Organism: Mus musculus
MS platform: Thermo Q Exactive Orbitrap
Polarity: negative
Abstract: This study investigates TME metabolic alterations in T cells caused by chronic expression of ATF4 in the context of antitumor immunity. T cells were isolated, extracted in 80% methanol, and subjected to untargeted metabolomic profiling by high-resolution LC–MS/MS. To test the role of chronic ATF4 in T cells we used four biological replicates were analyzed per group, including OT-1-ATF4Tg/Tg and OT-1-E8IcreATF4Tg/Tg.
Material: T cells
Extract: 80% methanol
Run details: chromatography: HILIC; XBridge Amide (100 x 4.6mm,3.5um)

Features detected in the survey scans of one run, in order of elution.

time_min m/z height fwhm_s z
1.56 106.0410 4.8e6 8 -
1.56 83.0253 9.5e5 8 -
1.59 65.0144 2.1e6 15 1
1.59 88.0407 1.4e6 7 -
1.59 109.0406 5.0e5 10 -
1.62 130.0873 5.3e7 56 1
1.62 89.0246 4.7e7 8 -
1.62 116.0716 1.8e7 56 1
1.62 119.0349 4.3e6 90 1
1.62 111.0199 1.4e6 10 1
1.62 87.0090 1.0e6 26 1
1.62 114.0560 9.1e5 12 -
1.62 125.0356 6.0e5 64 -
1.62 124.0404 5.8e5 36 1
1.65 134.0471 6.8e5 88 1
1.65 144.0454 4.7e5 136 -
1.67 85.0047 6.8e5 11 -
1.70 89.0246 3.6e7 36 -
1.70 103.0148 1.1e6 11 -
1.76 60.0171 1.6e6 12 -
1.76 312.8227 5.0e5 49 -
1.79 114.0560 7.6e5 21 1
1.85 142.0509 8.0e5 24 -
1.88 90.0278 8.8e5 7 -
1.91 111.0199 1.1e6 97 -
1.93 121.0294 2.3e6 33 -
1.93 85.0046 1.8e6 14 -
1.93 75.0089 9.5e5 10 -
1.96 103.0148 2.5e6 19 -
1.96 74.0248 9.5e5 187 1
1.96 90.0278 8.9e5 14 -
1.96 142.0509 8.3e5 26 -
2.08 131.0907 2.0e6 9 -
2.08 87.0090 6.8e5 17 -
2.08 65.0144 6.3e5 7 -
2.11 103.0148 2.7e6 24 -
2.40 65.0144 6.9e5 14 -
2.43 114.0560 6.2e5 148 -
2.48 60.0171 1.3e6 9 -
2.54 87.0090 6.4e5 7 -
2.57 103.0148 2.9e6 21 -
2.57 142.0509 8.4e5 28 -
2.60 433.1407 7.0e5 7 1
2.66 473.2826 3.8e6 9 1
2.69 85.0047 2.5e6 30 -
2.72 129.0558 3.6e6 14 -
2.75 265.1477 4.6e5 9 1
2.78 325.1844 4.4e6 9 1
2.78 339.2001 1.7e6 7 1
2.80 311.1686 6.3e6 7 1
2.80 249.1495 1.4e6 7 1
2.83 297.1530 2.3e6 7 1
2.83 131.0908 1.3e6 7 -
2.86 129.0558 3.5e6 44 -
2.86 103.0148 2.5e6 44 -
2.86 121.0295 2.1e6 15 -
2.89 695.3158 1.6e6 9 1
2.89 250.1447 4.6e5 7 -
2.92 183.0047 4.6e5 7 -
2.95 239.0595 4.5e5 7 -
2.98 165.0409 7.5e5 7 -
3.01 388.1557 1.5e6 7 1
3.04 390.2400 4.8e5 8 1
3.06 434.2664 4.6e7 8 1
3.06 374.2452 1.4e7 8 1
3.06 417.2511 2.2e6 8 1
3.06 410.2219 2.0e6 8 1
3.06 420.2506 1.3e6 8 -
3.06 809.5229 1.2e6 7 1
3.06 658.5185 9.0e5 5 1
3.06 421.2443 8.1e5 8 1
3.06 464.2765 5.5e5 8 1
3.09 283.2643 1.3e7 7 1
3.09 281.2486 3.4e6 7 1
3.09 269.2485 1.0e6 8 1
3.09 211.1341 4.6e5 8 -
3.09 239.1288 4.5e5 8 -
3.12 255.2329 4.1e7 8 1
3.12 630.4876 1.6e6 7 1
3.12 315.2543 1.1e6 8 1
3.12 511.4729 1.1e6 5 -
3.12 232.0437 9.8e5 7 1
3.12 353.2102 5.7e5 7 -
3.12 239.0597 5.2e5 7 -
3.15 241.2173 4.0e6 8 1
3.15 253.2173 2.9e6 7 1
3.15 60.0170 1.8e6 188 -
3.15 473.2181 4.8e5 7 -
3.17 112.9856 9.3e6 8 1
3.17 116.9071 5.1e5 8 -
3.17 239.2016 5.1e5 8 -
3.17 68.9957 4.5e5 8 -
3.17 160.8969 4.4e5 8 -
3.20 227.2016 6.9e6 7 1
3.20 445.1867 6.4e6 7 1
3.20 297.2435 1.5e6 8 1
3.20 165.0557 1.1e6 8 1
3.20 428.1717 5.2e5 7 -
3.20 421.1423 4.7e5 7 1
3.23 126.9051 2.8e6 10 -
3.23 213.1860 1.2e6 7 1
3.23 225.1860 6.1e5 8 -
3.26 138.0197 1.9e6 9 1
3.29 130.0873 2.5e7 44 -
3.29 199.1703 2.1e6 7 1
3.29 299.2591 1.1e6 9 1
3.32 89.0246 1.7e7 10 -
3.32 269.2121 1.0e6 9 1
3.32 461.1817 9.2e5 7 1
3.40 146.0247 1.3e6 9 1
3.40 269.1392 7.0e5 9 1
3.43 137.0244 6.7e6 9 1
3.43 171.1391 1.6e6 7 1
3.43 271.2276 6.3e5 9 1
3.46 447.1343 4.5e6 7 1
3.49 758.5843 5.4e5 9 1
3.52 248.0798 6.5e5 9 2
3.52 477.1765 5.3e5 17 1
3.55 157.1233 1.8e6 10 1
3.57 89.0247 1.5e7 7 -
3.57 85.0047 2.8e6 20 -
3.66 263.1287 1.1e6 7 1
3.72 253.1444 1.7e6 8 1
3.72 818.5958 1.3e6 8 1
3.72 111.0199 8.3e5 39 -
3.72 722.5163 7.2e5 7 1
3.72 816.5804 5.2e5 7 1
3.74 61.9882 1.2e6 5 -
3.74 790.5673 8.6e5 7 1
3.77 353.0490 7.4e5 7 1
3.80 129.0558 1.3e7 15 1
3.80 249.1131 5.7e6 8 1
3.80 61.9882 3.1e6 8 -
3.80 131.0908 1.4e6 10 -
3.80 65.0144 1.1e6 96 1
3.80 102.0196 7.0e5 70 -
3.83 242.1761 7.1e6 7 1
3.83 135.0451 4.9e6 12 1
3.83 165.0557 2.6e6 5 1
3.83 305.1718 9.6e5 5 1
3.83 285.1260 9.5e5 5 1
3.83 329.1904 9.0e5 5 1
3.83 307.1121 8.6e5 7 -
3.83 498.2890 5.4e5 5 1
3.83 554.3475 5.3e5 5 1
3.83 370.1081 4.6e5 5 -
3.85 89.0247 1.4e7 7 -
3.85 171.1026 5.4e5 25 1
3.85 278.1527 4.7e5 7 -
3.94 89.0246 1.9e7 17 -
3.94 103.0148 2.6e6 8 -
3.99 75.0089 1.0e6 122 -
4.11 121.0295 2.0e7 43 1
4.11 131.0906 1.9e6 39 -
4.11 87.0090 7.0e5 96 -
4.14 156.0666 6.4e5 274 -
4.19 85.0047 2.5e6 24 -
4.25 65.0144 7.2e5 7 -
4.31 89.0246 2.0e7 9 -
4.31 102.0195 6.5e5 10 -
4.31 87.0090 6.5e5 12 -
4.34 75.0089 9.8e5 30 1
4.34 142.0509 9.2e5 108 -
4.34 116.0353 7.0e5 130 -
4.69 131.0908 1.3e6 14 -
4.77 122.0328 6.2e5 29 -
4.80 103.0148 2.1e6 12 -
4.80 75.0089 8.0e5 12 1
4.95 102.0196 7.5e5 7 -
5.01 85.0047 2.7e6 28 1
5.03 65.0144 1.2e6 118 1
5.03 74.0248 8.2e5 102 -
5.06 89.0246 1.6e7 14 -
5.06 103.0148 2.1e6 54 -
5.06 111.0199 9.8e5 106 -
5.06 114.0560 5.7e5 74 -
5.09 87.0090 7.7e5 50 -
5.29 87.0090 1.7e6 12 -
5.38 85.0047 2.2e6 35 -
5.41 87.0090 2.1e6 33 -
5.44 89.0246 1.6e7 24 -
5.55 142.0509 8.7e5 66 -
5.55 102.0196 7.9e5 42 -
5.61 60.0171 1.4e6 7 -
5.76 142.0509 8.7e5 14 -
5.87 122.0247 9.2e5 99 -
5.87 102.0196 7.4e5 14 -
5.90 89.0246 1.9e7 35 -
5.90 85.0047 2.4e6 14 -
5.90 434.2663 4.5e5 7 -
5.93 117.0557 5.4e5 29 -
6.02 137.0356 1.0e6 16 1
6.02 178.0510 8.4e5 16 1
6.07 131.0906 1.9e6 28 -
6.07 75.0089 8.9e5 14 -
6.07 61.0179 8.4e5 297 -
6.10 119.0349 4.1e6 202 -
6.10 60.0171 1.6e6 7 1
6.10 111.0200 7.2e5 12 -
6.13 134.8946 7.9e5 17 -
6.16 130.0873 2.9e7 174 -
6.16 114.0560 5.1e5 24 -
6.19 60.0170 1.6e6 23 -
6.19 111.0199 6.8e5 5 -
6.19 195.8108 5.6e5 10 -
6.22 197.8079 6.3e5 10 -
6.28 131.0906 1.7e6 21 -
6.30 111.0200 6.8e5 35 -
6.33 65.0144 6.7e5 17 -
6.48 70.9461 2.5e6 16 -
6.51 130.0510 4.4e5 12 -
6.54 89.0247 2.4e7 17 -
6.54 129.0558 4.4e6 104 -
6.54 116.0353 1.2e6 7 -
6.60 130.0510 4.3e5 10 -
6.62 72.9432 2.0e6 17 -
6.65 112.9992 6.1e5 16 -
6.68 70.9461 3.4e6 17 -
6.68 140.9759 2.5e6 21 -
6.68 142.9729 2.4e6 21 -
6.68 195.9761 2.0e6 21 -
6.68 87.9729 1.8e6 21 -
6.68 193.9791 1.5e6 19 -
6.68 89.9698 1.2e6 21 -
6.68 197.9732 9.9e5 19 -
6.68 144.9700 7.5e5 21 -
6.68 125.9464 4.7e5 19 -
6.68 123.9493 4.7e5 21 -
6.68 329.4827 4.7e5 17 -
6.71 94.9905 1.6e6 31 1
6.71 164.0121 1.2e6 15 1
6.74 117.0193 2.5e6 38 -
6.77 158.0822 3.4e6 57 1
6.77 112.9992 6.1e5 24 -
6.79 89.0246 3.0e7 14 -
6.79 129.0557 5.5e6 26 -
6.79 142.0509 1.8e6 26 1
6.79 116.0353 1.6e6 38 1
6.79 144.0666 1.4e6 112 1
6.79 102.0196 1.4e6 57 1
6.79 172.0979 8.7e5 89 1
6.79 149.0277 6.5e5 311 -
6.79 115.0400 6.4e5 294 1
6.82 131.0713 3.2e6 50 -
6.82 75.0089 1.3e6 57 -
6.82 108.9019 1.1e6 48 -
6.82 110.8989 7.4e5 48 -
6.82 130.0509 5.7e5 17 -
6.82 133.0506 5.5e5 74 -
6.82 88.0043 4.7e5 33 -
6.85 92.9280 4.5e5 50 -
6.91 89.0246 4.2e7 9 1
6.91 142.0509 1.6e6 33 -
6.91 157.0366 5.1e5 14 1
6.91 132.9463 4.6e5 12 -
6.91 92.0346 4.3e5 80 -
6.94 60.0170 1.3e6 24 -
6.94 134.8946 1.2e6 12 -
6.94 132.0124 6.6e5 12 -
6.97 165.0193 8.1e5 9 -
6.97 96.9696 6.8e5 79 -
7.00 89.0464 5.2e5 9 -
7.02 89.0246 3.9e8 7 1
7.02 187.0419 2.5e7 12 1
7.02 186.0455 6.1e6 12 1
7.02 125.0011 4.4e6 10 1
7.02 221.0121 1.1e6 10 1
7.02 293.0332 7.4e5 9 -
7.02 162.9569 6.5e5 12 -
7.02 197.8078 6.3e5 14 -
7.02 195.8108 4.6e5 14 -
7.05 90.0278 1.3e7 10 1
7.05 131.0713 3.3e6 60 -
7.05 179.0561 2.5e6 9 1
7.05 89.0017 1.5e6 9 -
7.05 217.0118 1.3e6 10 -
7.05 87.0090 1.1e6 79 -
7.05 89.0209 9.4e5 10 -
7.05 201.0379 7.9e5 10 1
7.05 89.0342 7.2e5 7 -
7.05 89.0204 6.7e5 12 -
7.08 89.0024 1.3e6 7 -
7.08 187.0014 9.6e5 14 1
7.08 171.0275 7.9e5 15 1
7.08 89.0479 6.1e5 10 -
7.08 146.9830 4.6e5 14 -
7.08 89.0161 4.3e5 9 -
7.11 89.0276 2.0e6 12 1
7.11 89.0280 1.6e6 7 1
7.11 89.0293 5.8e5 10 -
7.14 89.1135 6.3e5 7 -
7.17 130.0510 3.0e6 10 1
7.19 103.0400 5.8e5 295 1
7.22 218.1033 8.1e6 9 1
7.22 254.0799 2.2e6 9 1
7.22 437.2142 4.8e5 7 -
7.25 217.0029 4.8e5 39 1
7.34 89.0246 6.9e7 12 -
7.34 146.0459 5.4e5 9 1
7.40 160.0615 9.2e5 9 1
7.42 92.0345 4.6e5 43 -
7.45 121.0295 2.0e6 14 -
7.51 89.0246 5.2e7 14 -
7.51 164.0717 3.8e6 325 1
7.51 142.0509 1.1e6 55 -
7.60 131.0906 2.1e6 9 -
7.60 90.0278 1.7e6 24 -
7.62 121.0295 1.9e6 19 -
7.68 75.0089 1.3e6 19 -
7.68 134.8946 6.7e5 10 -
7.68 211.0013 6.1e5 7 -
7.71 146.0459 1.1e7 7 1
7.71 116.0353 1.3e6 48 -
7.71 74.0248 6.9e5 22 -
7.71 128.0393 4.6e5 9 -
7.74 128.0353 8.5e7 9 1
7.74 257.0778 1.8e6 5 -
7.74 171.0663 4.9e5 7 -
7.77 105.0192 6.4e5 8 -
7.77 164.9594 5.0e5 7 -
7.79 237.0913 7.0e6 5 1
7.79 287.0519 1.6e6 7 -
7.79 187.0975 7.7e5 8 -
7.79 111.0199 7.7e5 105 -
7.82 135.0299 5.9e6 8 1
7.85 89.0246 4.5e7 24 -
7.88 130.0873 3.5e7 779 1
7.88 121.0295 1.8e6 7 -
7.88 122.0247 1.3e6 120 -
7.88 92.0346 4.8e5 10 -
7.91 87.0090 9.9e5 12 -
8.00 60.0171 1.5e6 10 -
8.02 75.0089 1.1e6 14 -
8.05 96.9696 7.1e5 53 -
8.11 116.0353 9.5e5 92 -
8.11 87.0090 9.1e5 36 1
8.11 74.0248 6.8e5 7 -
8.11 92.0346 4.6e5 33 -
8.14 148.0438 1.2e6 105 -
8.20 89.0246 4.1e7 31 -
8.31 215.0327 1.7e6 21 1
8.31 131.0908 1.7e6 14 -
8.31 102.0196 7.1e5 39 -
8.34 90.0278 1.4e6 22 -
8.37 131.0349 1.6e6 10 1
8.37 129.0388 5.5e5 189 -
8.48 129.0194 4.8e6 8 1
8.48 85.0298 6.8e5 8 -
8.51 180.0666 4.8e5 20 -
8.54 114.0560 6.6e5 110 -
8.57 237.0913 2.3e6 8 1
8.57 60.0171 1.6e6 7 -
8.57 103.0036 1.5e6 7 -
8.60 111.0199 5.7e5 138 -
8.62 135.0299 2.3e6 10 1
8.71 124.0073 3.8e7 24 1
8.71 131.0908 1.7e6 10 -
8.71 249.0219 1.5e6 12 1
8.71 161.0455 1.3e6 8 1
8.71 125.0107 8.2e5 15 -
8.71 306.0863 5.8e5 14 1
8.74 60.0170 1.8e6 51 1
8.74 88.0407 7.9e5 139 -
8.74 286.9777 4.3e5 27 -
8.77 89.0246 4.0e7 12 1
8.77 92.0346 5.0e5 25 -
8.79 116.0717 1.1e7 810 1
8.79 129.0557 4.5e6 91 -
8.79 131.0713 3.2e6 82 -
8.79 181.0718 1.3e6 19 1
8.79 142.0509 8.9e5 61 -
8.79 74.0248 6.9e5 25 -
8.82 217.0483 1.6e6 19 1
8.82 101.0243 1.1e6 7 1
8.82 195.0509 8.1e5 10 1
8.85 145.0142 7.5e6 8 1
8.88 89.0246 4.0e7 12 -
8.88 114.0560 1.2e7 19 1
8.88 215.0327 2.2e6 20 1
8.88 121.0295 1.6e6 14 -
8.91 122.0247 1.3e6 14 -
8.91 129.0194 7.5e5 9 -
8.91 73.0295 6.8e5 7 -
8.93 179.0561 1.5e6 20 1
8.93 239.0770 4.8e5 22 1
8.96 117.0193 2.4e7 10 1
9.02 131.0907 1.8e6 15 -
9.02 102.0196 6.4e5 14 -
9.05 121.0295 1.6e6 22 -
9.05 74.0248 7.0e5 9 -
9.08 89.0247 3.9e7 7 -
9.08 173.0091 1.4e6 9 1
9.08 129.0194 5.5e5 12 -
9.11 145.0506 6.1e5 12 1
9.19 115.0037 9.2e6 10 1
9.19 71.0139 7.4e5 10 -
9.22 145.0142 2.1e6 10 1
9.22 74.0248 7.4e5 19 -
9.25 89.0246 4.0e7 7 -
9.25 117.0750 5.0e5 807 -
